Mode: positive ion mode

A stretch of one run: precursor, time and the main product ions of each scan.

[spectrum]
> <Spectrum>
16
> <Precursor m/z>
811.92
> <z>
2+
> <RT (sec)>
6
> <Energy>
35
m/e	rel. int. (%)
666.16	8
666.87	12
679.78	8
680.69	57
681.52	9
723.37	15
728.08	6
736.67	32
737.44	100
788.82	15
789.44	6
794.10	12
1066.49	7
1067.51	6
1164.62	6
1165.59	13
1166.56	15
1223.54	8

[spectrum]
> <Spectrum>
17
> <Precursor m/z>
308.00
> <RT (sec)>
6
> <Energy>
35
m/e	rel. int. (%)
175.06	12
202.10	36
208.09	6
209.13	10
244.04	98
245.12	15
265.94	52
280.04	100

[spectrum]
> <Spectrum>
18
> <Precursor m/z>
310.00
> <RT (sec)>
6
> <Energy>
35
m/e	rel. int. (%)
177.10	5
202.01	10
204.03	18
208.17	5
209.08	6
244.18	30
245.13	4
246.06	57
247.03	9
268.02	50
281.99	100

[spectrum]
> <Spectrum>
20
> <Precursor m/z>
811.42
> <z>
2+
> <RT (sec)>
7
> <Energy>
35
m/e	rel. int. (%)
666.21	15
679.92	19
680.58	44
722.75	12
723.38	7
727.99	5
736.73	100
737.46	28
788.27	14
793.39	5
794.13	5
1065.54	5
1066.50	7
1164.53	11
1165.50	17
1166.59	8
1221.51	5
1222.48	7

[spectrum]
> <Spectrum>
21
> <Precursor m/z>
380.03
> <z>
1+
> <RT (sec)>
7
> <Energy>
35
m/e	rel. int. (%)
311.91	100

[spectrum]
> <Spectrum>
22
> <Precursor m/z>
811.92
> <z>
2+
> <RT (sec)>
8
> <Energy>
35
m/e	rel. int. (%)
666.21	8
666.96	13
680.20	25
680.93	49
722.74	5
723.41	12
736.76	47
737.48	100
788.83	22
789.48	5
794.02	12
1066.50	7
1067.47	5
1164.49	6
1165.56	12
1166.53	18
1222.63	6
1223.52	7

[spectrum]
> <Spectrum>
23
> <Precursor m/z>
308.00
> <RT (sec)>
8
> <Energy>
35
m/e	rel. int. (%)
175.09	8
202.02	29
208.15	7
209.20	10
244.03	92
245.14	14
265.94	47
280.02	100

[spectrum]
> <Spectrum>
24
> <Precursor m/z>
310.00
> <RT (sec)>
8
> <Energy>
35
m/e	rel. int. (%)
177.09	6
202.03	8
204.02	19
208.12	5
209.13	5
244.11	27
245.29	10
246.15	54
247.11	8
267.96	43
281.97	100

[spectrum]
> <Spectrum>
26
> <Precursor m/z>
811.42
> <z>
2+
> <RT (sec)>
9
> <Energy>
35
m/e	rel. int. (%)
665.74	5
666.44	11
680.08	51
680.93	12
723.08	9
727.66	4
736.63	100
737.43	18
788.21	20
793.58	8
801.70	5
1065.43	7
1066.38	5
1164.47	13
1165.56	12
1221.54	5
1222.53	5

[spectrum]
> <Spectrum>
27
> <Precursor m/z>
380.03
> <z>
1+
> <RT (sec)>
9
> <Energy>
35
m/e	rel. int. (%)
311.93	100

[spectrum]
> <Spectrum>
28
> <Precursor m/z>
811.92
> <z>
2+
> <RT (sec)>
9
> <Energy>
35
m/e	rel. int. (%)
666.24	5
667.03	8
680.63	56
681.41	8
722.75	7
723.50	14
736.68	33
737.39	100
788.89	20
794.03	11
1066.38	4
1067.44	7
1164.65	6
1165.50	12
1166.50	15
1222.55	4
1223.53	8

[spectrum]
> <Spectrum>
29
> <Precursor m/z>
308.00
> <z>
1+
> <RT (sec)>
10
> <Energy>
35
m/e	rel. int. (%)
175.09	9
202.02	27
208.03	8
209.10	11
244.10	94
245.18	12
265.96	46
280.00	100

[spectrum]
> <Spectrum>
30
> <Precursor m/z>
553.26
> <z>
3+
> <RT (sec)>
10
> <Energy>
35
m/e	rel. int. (%)
451.71	28
457.32	39
460.59	30
481.15	34
527.82	29
533.59	67
541.96	36
575.24	39
621.68	35
631.94	100
676.42	36
690.53	56
691.32	39
701.40	46
702.33	25
725.34	24
733.93	28
747.74	33

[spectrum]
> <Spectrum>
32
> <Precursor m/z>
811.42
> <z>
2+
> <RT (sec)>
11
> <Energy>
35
m/e	rel. int. (%)
666.11	16
679.81	20
680.45	51
722.70	15
723.39	4
728.45	6
736.28	31
736.96	100
788.23	17
788.88	5
793.16	7
793.87	5
1066.46	8
1164.52	13
1165.48	17
1166.52	5
1221.55	5
1222.50	8

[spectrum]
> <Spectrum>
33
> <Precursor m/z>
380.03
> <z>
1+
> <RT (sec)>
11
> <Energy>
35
m/e	rel. int. (%)
311.90	100

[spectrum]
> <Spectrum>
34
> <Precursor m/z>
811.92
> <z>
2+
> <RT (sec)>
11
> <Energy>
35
m/e	rel. int. (%)
666.12	7
666.98	12
679.99	11
680.82	51
722.73	5
723.49	12
737.11	100
737.90	14
788.80	15
789.41	5
793.76	5
794.51	6
1066.44	4
1067.44	6
1165.51	11
1166.53	11
1222.52	4
1223.54	6

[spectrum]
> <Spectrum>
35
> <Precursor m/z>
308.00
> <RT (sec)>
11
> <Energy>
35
m/e	rel. int. (%)
175.12	9
202.05	28
208.13	8
209.15	8
244.05	88
245.13	13
265.94	50
280.02	100

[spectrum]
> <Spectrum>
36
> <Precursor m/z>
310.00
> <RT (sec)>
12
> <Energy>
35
m/e	rel. int. (%)
177.11	6
202.07	9
204.16	18
208.11	5
209.07	7
244.10	26
245.22	6
246.08	62
247.04	6
268.05	48
281.97	100

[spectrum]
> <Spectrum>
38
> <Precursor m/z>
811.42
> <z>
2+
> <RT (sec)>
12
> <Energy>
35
m/e	rel. int. (%)
665.91	7
666.64	14
680.30	65
722.52	6
723.12	9
728.01	6
736.75	100
737.43	30
788.51	29
794.21	7
1065.52	4
1066.43	10
1164.51	6
1165.49	20
1166.53	8
1222.49	9

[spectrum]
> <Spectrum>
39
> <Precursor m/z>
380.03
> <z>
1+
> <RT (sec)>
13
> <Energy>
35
m/e	rel. int. (%)
311.94	100

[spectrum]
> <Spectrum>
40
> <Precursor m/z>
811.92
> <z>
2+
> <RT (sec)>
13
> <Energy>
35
m/e	rel. int. (%)
666.15	11
666.83	14
680.15	36
680.93	64
723.28	20
728.34	10
736.84	69
737.48	100
788.79	26
789.46	7
794.13	13
1066.50	8
1067.40	8
1164.42	7
1165.47	17
1166.47	22
1222.48	5
1223.53	10

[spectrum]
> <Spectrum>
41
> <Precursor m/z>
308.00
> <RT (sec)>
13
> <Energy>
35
m/e	rel. int. (%)
175.07	9
202.08	28
208.12	7
209.16	9
244.05	91
245.06	13
265.97	45
279.98	100

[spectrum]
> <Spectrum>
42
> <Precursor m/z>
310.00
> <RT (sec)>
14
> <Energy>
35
m/e	rel. int. (%)
177.11	7
202.02	9
204.05	20
208.27	5
209.15	5
244.09	28
245.23	7
246.05	64
247.14	8
267.90	56
282.08	100

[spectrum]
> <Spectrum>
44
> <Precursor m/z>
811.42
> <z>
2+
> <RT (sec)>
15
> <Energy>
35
m/e	rel. int. (%)
666.22	10
666.92	5
680.35	55
722.93	12
728.09	6
736.37	13
737.01	100
737.82	7
788.21	12
788.95	5
793.56	8
1065.48	4
1066.48	7
1164.53	6
1165.51	15
1166.55	4
1221.68	5
1222.51	5

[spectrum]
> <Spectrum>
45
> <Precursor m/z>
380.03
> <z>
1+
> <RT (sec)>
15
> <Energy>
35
m/e	rel. int. (%)
311.93	100

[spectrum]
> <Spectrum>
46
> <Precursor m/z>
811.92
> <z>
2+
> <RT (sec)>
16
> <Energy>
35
m/e	rel. int. (%)
666.17	10
666.90	16
680.19	25
680.93	56
723.27	11
728.36	10
736.72	43
737.49	100
788.76	22
789.54	6
793.99	16
1066.46	8
1067.42	7
1164.52	7
1165.52	15
1166.49	17
1222.64	6
1223.53	8

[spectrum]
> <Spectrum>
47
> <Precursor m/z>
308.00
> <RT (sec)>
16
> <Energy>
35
m/e	rel. int. (%)
175.12	10
202.02	27
208.17	8
209.16	9
244.05	89
245.03	12
265.93	42
280.01	100

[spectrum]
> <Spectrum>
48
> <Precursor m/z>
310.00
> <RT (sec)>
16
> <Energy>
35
m/e	rel. int. (%)
177.18	5
202.13	8
204.10	17
208.08	4
209.11	6
244.06	28
245.22	8
246.09	56
247.18	6
268.00	52
282.08	100

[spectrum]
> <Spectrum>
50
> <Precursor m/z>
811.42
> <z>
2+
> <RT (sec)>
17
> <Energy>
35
m/e	rel. int. (%)
665.92	5
666.53	11
680.16	49
680.95	10
722.72	10
736.64	100
737.37	28
788.24	21
788.95	6
793.16	6
794.03	6
1065.36	5
1066.44	7
1164.45	11
1165.48	16
1166.52	5
1221.53	5
1222.54	6

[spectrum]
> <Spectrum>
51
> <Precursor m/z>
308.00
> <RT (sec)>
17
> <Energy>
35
m/e	rel. int. (%)
175.06	10
202.11	27
208.04	6
209.11	7
244.09	84
245.16	11
265.95	46
279.98	100

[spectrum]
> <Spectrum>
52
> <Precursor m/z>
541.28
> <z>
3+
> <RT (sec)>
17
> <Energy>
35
m/e	rel. int. (%)
491.36	19
497.82	9
509.56	12
525.48	7
626.41	4
679.78	4
680.46	6
736.24	100
737.01	66

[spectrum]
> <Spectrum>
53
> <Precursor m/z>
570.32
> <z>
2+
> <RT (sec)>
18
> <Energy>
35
m/e	rel. int. (%)
482.93	5
505.77	6
539.55	6
541.48	100
561.54	14

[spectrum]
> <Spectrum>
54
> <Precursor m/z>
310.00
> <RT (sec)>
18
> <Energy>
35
m/e	rel. int. (%)
177.07	7
202.07	10
204.09	17
208.22	4
209.16	6
244.07	27
245.19	6
246.10	57
247.17	9
267.97	56
281.98	100

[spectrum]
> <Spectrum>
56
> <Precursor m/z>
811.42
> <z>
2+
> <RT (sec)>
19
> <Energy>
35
m/e	rel. int. (%)
665.80	5
666.47	21
680.24	59
680.91	13
722.78	13
723.47	6
727.91	9
736.52	52
737.21	100
788.52	33
793.48	10
994.73	5
1065.44	6
1066.39	7
1164.66	12
1165.51	18
1166.61	7
1222.53	9

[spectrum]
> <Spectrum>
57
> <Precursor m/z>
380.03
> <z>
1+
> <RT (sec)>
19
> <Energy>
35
m/e	rel. int. (%)
310.05	5
311.22	24
312.01	100

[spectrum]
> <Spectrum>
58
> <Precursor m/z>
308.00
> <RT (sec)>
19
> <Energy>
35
m/e	rel. int. (%)
175.05	8
202.10	32
208.09	9
209.18	8
244.07	81
245.13	15
266.02	47
279.94	100

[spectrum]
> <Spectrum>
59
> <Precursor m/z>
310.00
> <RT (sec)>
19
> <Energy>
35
m/e	rel. int. (%)
177.08	6
202.00	9
203.98	19
208.07	5
209.11	6
244.08	28
245.12	5
246.06	62
247.03	8
267.92	51
282.09	100

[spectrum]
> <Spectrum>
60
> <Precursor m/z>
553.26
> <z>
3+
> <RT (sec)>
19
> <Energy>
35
m/e	rel. int. (%)
426.14	17
456.87	19
457.68	15
532.50	33
533.64	23
541.76	19
547.49	24
575.49	24
610.50	15
631.98	37
676.54	42
677.53	15
690.51	100
691.34	20
701.76	19
732.77	19
738.25	16
747.33	15

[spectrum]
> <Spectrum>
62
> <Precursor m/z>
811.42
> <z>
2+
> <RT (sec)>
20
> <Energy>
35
m/e	rel. int. (%)
666.35	24
679.89	18
680.49	43
722.77	15
727.94	10
736.77	100
737.52	34
788.49	24
793.58	14
794.49	4
995.49	4
1065.42	5
1066.48	9
1164.46	8
1165.47	21
1166.51	7
1222.62	11

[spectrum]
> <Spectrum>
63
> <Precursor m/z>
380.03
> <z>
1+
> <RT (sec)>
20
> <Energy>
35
m/e	rel. int. (%)
311.16	21
311.97	100

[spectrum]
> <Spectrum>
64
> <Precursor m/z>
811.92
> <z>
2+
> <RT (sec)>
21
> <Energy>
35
m/e	rel. int. (%)
666.74	12
680.02	13
680.72	53
681.44	8
723.24	16
728.67	7
736.71	35
737.46	100
788.76	22
789.53	8
794.16	13
1066.38	5
1067.51	6
1164.51	4
1165.56	13
1166.60	16
1222.52	5
1223.57	6

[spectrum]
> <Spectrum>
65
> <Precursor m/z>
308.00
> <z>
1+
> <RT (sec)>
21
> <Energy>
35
m/e	rel. int. (%)
175.18	8
202.02	28
208.03	7
209.15	10
244.06	85
245.13	11
265.95	41
279.98	100

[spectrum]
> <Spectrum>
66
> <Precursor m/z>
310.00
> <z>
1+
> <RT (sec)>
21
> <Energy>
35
m/e	rel. int. (%)
177.12	4
201.97	7
204.04	16
208.17	5
209.21	5
244.05	24
244.97	4
246.03	55
247.13	7
267.94	46
282.02	100

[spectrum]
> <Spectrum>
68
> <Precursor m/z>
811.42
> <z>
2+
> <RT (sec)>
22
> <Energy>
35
m/e	rel. int. (%)
665.83	4
666.51	13
680.19	53
680.98	13
722.73	12
728.05	6
736.70	100
737.43	25
787.91	4
788.52	22
793.60	10
1065.46	5
1066.49	6
1164.47	11
1165.49	17
1166.64	5
1221.51	4
1222.52	7

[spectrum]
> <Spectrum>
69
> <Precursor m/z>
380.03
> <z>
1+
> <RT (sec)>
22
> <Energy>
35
m/e	rel. int. (%)
311.87	100

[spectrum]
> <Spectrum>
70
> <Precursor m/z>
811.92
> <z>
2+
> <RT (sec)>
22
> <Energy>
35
m/e	rel. int. (%)
666.69	14
679.91	19
680.66	51
681.42	13
723.33	15
728.41	8
736.63	28
737.46	100
788.81	17
789.53	6
794.18	11
1066.47	4
1067.45	4
1164.47	4
1165.52	13
1166.54	12
1223.57	5

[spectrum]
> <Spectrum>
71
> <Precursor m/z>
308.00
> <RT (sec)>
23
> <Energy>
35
m/e	rel. int. (%)
175.07	8
202.07	25
208.18	8
209.18	9
244.06	86
245.09	12
265.91	49
280.01	100

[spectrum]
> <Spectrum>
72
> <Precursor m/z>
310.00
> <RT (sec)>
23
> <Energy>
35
m/e	rel. int. (%)
177.07	6
202.03	10
204.02	19
208.12	5
209.21	7
244.05	27
245.03	6
246.07	60
247.12	8
267.99	51
281.99	100

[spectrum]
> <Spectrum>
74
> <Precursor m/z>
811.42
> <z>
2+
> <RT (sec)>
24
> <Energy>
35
m/e	rel. int. (%)
665.78	8
666.52	14
679.81	28
680.43	51
722.62	18
727.63	6
736.30	55
736.95	100
788.14	21
788.91	6
793.64	13
1065.49	7
1066.46	5
1164.47	17
1165.46	18
1166.45	5
1221.52	8
1222.51	6

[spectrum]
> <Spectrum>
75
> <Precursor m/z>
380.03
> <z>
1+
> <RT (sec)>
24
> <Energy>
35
m/e	rel. int. (%)
311.95	100

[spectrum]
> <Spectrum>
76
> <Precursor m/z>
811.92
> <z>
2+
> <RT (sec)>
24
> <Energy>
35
m/e	rel. int. (%)
666.13	8
666.76	12
680.24	32
680.99	48
722.63	6
723.45	16
728.63	8
736.69	35
737.41	100
788.93	31
794.10	12
1065.41	6
1066.48	7
1067.54	5
1164.44	7
1165.50	11
1166.62	18
1223.60	5

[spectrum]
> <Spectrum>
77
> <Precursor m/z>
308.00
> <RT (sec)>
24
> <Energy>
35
m/e	rel. int. (%)
175.04	8
202.05	32
208.13	8
209.22	9
244.09	89
245.15	14
266.01	49
280.02	100

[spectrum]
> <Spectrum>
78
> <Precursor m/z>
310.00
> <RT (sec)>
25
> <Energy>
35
m/e	rel. int. (%)
177.13	6
202.07	9
204.00	18
208.14	5
209.19	7
244.06	31
245.22	10
246.06	55
247.06	9
268.00	49
282.03	100

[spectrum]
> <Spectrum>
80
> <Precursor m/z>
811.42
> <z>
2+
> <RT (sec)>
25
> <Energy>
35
m/e	rel. int. (%)
666.17	13
679.74	19
680.47	42
722.73	15
723.42	4
736.69	100
737.43	22
788.23	17
788.94	6
793.23	8
794.11	5
1065.50	6
1066.45	4
1164.46	12
1165.51	14
1166.48	4
1221.49	5
1222.55	6

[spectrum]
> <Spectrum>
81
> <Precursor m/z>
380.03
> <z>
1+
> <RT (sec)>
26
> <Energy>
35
m/e	rel. int. (%)
311.88	100

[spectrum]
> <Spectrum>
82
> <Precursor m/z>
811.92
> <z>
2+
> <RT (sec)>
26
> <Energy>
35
m/e	rel. int. (%)
666.11	10
666.93	14
680.17	24
680.90	48
723.17	19
728.63	5
736.77	51
737.51	100
788.92	29
794.08	10
1065.33	5
1066.41	6
1067.49	6
1164.51	5
1165.51	13
1166.45	16
1222.68	5
1223.59	8

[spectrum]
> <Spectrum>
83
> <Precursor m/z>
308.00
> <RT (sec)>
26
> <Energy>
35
m/e	rel. int. (%)
175.12	9
202.07	27
208.12	8
209.22	8
244.02	85
245.13	15
266.00	48
279.98	100

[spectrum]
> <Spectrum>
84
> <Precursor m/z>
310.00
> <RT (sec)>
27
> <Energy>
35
m/e	rel. int. (%)
177.15	7
202.01	8
204.11	21
208.10	4
209.10	5
244.06	27
245.23	6
246.07	59
247.17	10
267.94	51
281.99	100

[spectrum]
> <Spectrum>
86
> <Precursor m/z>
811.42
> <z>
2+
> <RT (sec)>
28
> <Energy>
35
m/e	rel. int. (%)
666.21	20
667.09	11
680.27	56
681.00	23
722.76	24
723.42	7
728.04	6
736.75	100
737.44	25
788.48	27
793.68	18
995.46	6
1065.40	7
1066.45	9
1164.55	8
1165.53	21
1166.56	6
1222.52	11

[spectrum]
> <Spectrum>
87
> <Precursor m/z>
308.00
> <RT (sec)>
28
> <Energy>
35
m/e	rel. int. (%)
174.99	8
202.04	26
208.23	7
209.14	7
244.05	84
245.13	12
266.01	45
280.06	100
